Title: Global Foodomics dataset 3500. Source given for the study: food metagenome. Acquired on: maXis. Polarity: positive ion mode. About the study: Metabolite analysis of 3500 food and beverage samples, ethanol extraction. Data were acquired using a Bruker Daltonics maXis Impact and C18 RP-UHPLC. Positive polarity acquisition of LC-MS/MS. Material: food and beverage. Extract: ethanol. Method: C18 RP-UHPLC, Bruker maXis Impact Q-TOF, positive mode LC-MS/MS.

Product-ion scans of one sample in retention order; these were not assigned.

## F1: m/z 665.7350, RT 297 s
(86.0995,50) (136.0790,100) (169.1375,46) (231.1755,64) (249.1655,90) (258.1140,50) (277.1599,44) (292.1349,39) (405.2221,65) (534.2664,35)

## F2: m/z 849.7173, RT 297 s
(110.0749,8) (120.0842,11) (147.0794,8) (244.1340,49) (341.1892,100) (342.1923,17) (347.1902,9) (365.2011,36) (395.2367,10) (478.2882,18)

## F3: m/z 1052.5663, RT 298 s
(244.1343,38) (245.1194,38) (326.1785,30) (341.1883,93) (360.2001,100) (491.2631,52) (583.3350,41) (735.3851,42) (941.5294,27) (1032.6289,24)

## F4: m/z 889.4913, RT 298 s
(173.1327,73) (187.1477,15) (201.1284,37) (217.1232,33) (244.1347,15) (284.1659,18) (302.1776,21) (314.1780,100) (315.1822,17) (341.1898,37)

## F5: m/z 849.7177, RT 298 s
(110.0751,10) (120.0839,16) (244.1343,51) (245.1324,11) (278.1570,10) (341.1891,100) (342.1929,22) (365.2012,37) (395.2369,14) (478.2884,22)

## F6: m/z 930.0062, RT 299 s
(136.0790,18) (217.1242,30) (244.1348,26) (251.1456,16) (299.1687,14) (314.1774,100) (315.1790,18) (341.1904,64) (342.1904,15) (583.3372,18)

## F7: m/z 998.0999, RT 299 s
(136.0797,22) (217.1281,27) (244.1351,26) (314.1782,84) (341.1896,100) (342.1898,31) (405.2214,30) (534.2664,19) (583.3391,20) (998.1019,20)

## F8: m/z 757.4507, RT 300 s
(86.0999,63) (183.1537,39) (230.1443,59) (231.1760,100) (277.1966,50) (305.1927,40) (307.2076,83) (317.1938,57) (335.2055,63) (755.3781,42)

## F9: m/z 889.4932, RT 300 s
(173.1327,79) (187.1475,21) (201.1283,36) (215.1440,11) (217.1244,35) (284.1682,16) (302.1785,22) (314.1786,100) (315.1802,19) (341.1902,28)

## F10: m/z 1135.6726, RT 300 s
(230.1442,52) (307.2096,80) (317.1933,69) (335.2034,100) (441.3164,76) (725.3658,51) (755.3780,80) (1108.1537,55) (1108.6613,65) (1109.1566,50)

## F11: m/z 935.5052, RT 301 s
(120.0849,10) (136.0798,13) (147.0821,8) (244.1344,41) (245.1359,11) (296.1687,10) (341.1896,100) (342.1934,20) (395.2403,11) (583.3380,9)

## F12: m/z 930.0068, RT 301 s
(120.0852,24) (136.0791,35) (147.0804,26) (201.1275,21) (217.1251,33) (234.1152,22) (244.1351,43) (314.1788,78) (341.1902,100) (342.1896,25)

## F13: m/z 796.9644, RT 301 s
(159.0974,24) (188.0786,45) (205.1040,67) (211.1516,31) (292.1373,100) (402.1899,28) (420.2021,41) (473.2299,31) (586.3190,33) (743.4360,27)

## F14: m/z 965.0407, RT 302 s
(120.0863,25) (136.0805,25) (295.1487,25) (323.1829,40) (341.1911,40) (392.2058,72) (410.2151,29) (491.2800,32) (640.3880,100) (641.3926,36)

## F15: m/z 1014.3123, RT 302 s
(120.0861,15) (136.0798,9) (183.1567,10) (187.1505,11) (244.1366,36) (245.1324,9) (258.1141,8) (341.1924,100) (342.1955,25) (488.2654,8)

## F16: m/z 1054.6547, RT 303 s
(136.0807,45) (199.1873,27) (227.1833,45) (292.1398,61) (390.2514,26) (421.1864,50) (441.3221,38) (518.3152,29) (647.3616,72) (1054.6543,100)

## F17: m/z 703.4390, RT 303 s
(86.1005,54) (136.0802,100) (169.1390,28) (181.1039,32) (199.1879,71) (227.1836,73) (231.1779,66) (292.1384,82) (421.1865,48) (647.3609,39)

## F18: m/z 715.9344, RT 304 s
(188.0772,53) (205.1038,47) (211.1504,24) (292.1387,58) (347.1943,24) (365.2057,100) (393.2513,35) (478.2925,79) (688.4349,54) (689.4399,26)

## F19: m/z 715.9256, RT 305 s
(110.0745,22) (188.0743,65) (205.1022,43) (211.1487,32) (292.1349,60) (365.2010,100) (393.2453,25) (478.2872,67) (479.2891,24) (688.4280,44)

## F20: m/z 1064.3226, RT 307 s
(120.0839,5) (173.1314,12) (201.1264,7) (244.1326,31) (245.1353,5) (284.1661,5) (302.1746,6) (341.1867,100) (342.1898,20) (526.2775,5)

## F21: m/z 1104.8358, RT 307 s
(136.0778,4) (244.1319,20) (251.1436,4) (299.1590,4) (341.1866,100) (342.1897,16) (395.2349,7) (410.2014,5) (488.2575,6) (526.2768,5)

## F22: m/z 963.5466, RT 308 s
(136.0776,97) (169.1357,67) (183.1514,52) (197.1313,58) (231.1722,100) (299.2105,69) (798.4302,62) (872.4637,53) (928.5046,71) (929.0060,78)

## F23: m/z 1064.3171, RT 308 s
(120.0822,6) (173.1301,11) (201.1261,6) (244.1310,26) (245.1314,6) (302.1744,6) (341.1857,100) (342.1874,19) (395.2311,6) (488.2578,5)

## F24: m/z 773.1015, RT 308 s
(150.0595,31) (200.1409,95) (227.1048,68) (228.1369,31) (342.1851,35) (455.2700,41) (475.2260,40) (583.3296,100) (584.3321,35) (638.3577,37)

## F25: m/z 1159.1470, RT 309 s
(227.1049,43) (326.1737,35) (475.2267,100) (476.2274,27) (583.3292,44) (584.3322,14) (638.3546,19) (1032.6193,20) (1057.5480,63) (1058.5510,33)

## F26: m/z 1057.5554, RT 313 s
(227.1009,47) (245.1121,65) (340.1570,26) (342.1794,28) (455.2608,34) (475.2185,58) (583.3190,100) (584.3196,33) (638.3427,40) (1032.6012,26)

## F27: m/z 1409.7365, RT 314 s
(227.1008,42) (245.1106,50) (326.1679,30) (475.2195,100) (583.3193,98) (584.3238,38) (827.4201,46) (1032.5984,30) (1057.5286,53) (1058.5348,30)

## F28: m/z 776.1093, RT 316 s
(86.0971,28) (120.0799,24) (136.0746,21) (191.1159,45) (219.1106,84) (231.1680,44) (292.1259,21) (332.1929,100) (333.1955,19) (445.2772,31)

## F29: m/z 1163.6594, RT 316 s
(219.1107,50) (332.1935,100) (360.1887,27) (441.3024,35) (445.2765,54) (608.3367,26) (865.4363,53) (866.4390,27) (1151.6820,24) (1163.6604,60)

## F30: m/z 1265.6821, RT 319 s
(245.1111,100) (246.1142,12) (340.1586,13) (455.2608,16) (583.3186,58) (584.3235,20) (638.3443,17) (827.4218,46) (828.4263,19) (1032.5974,21)
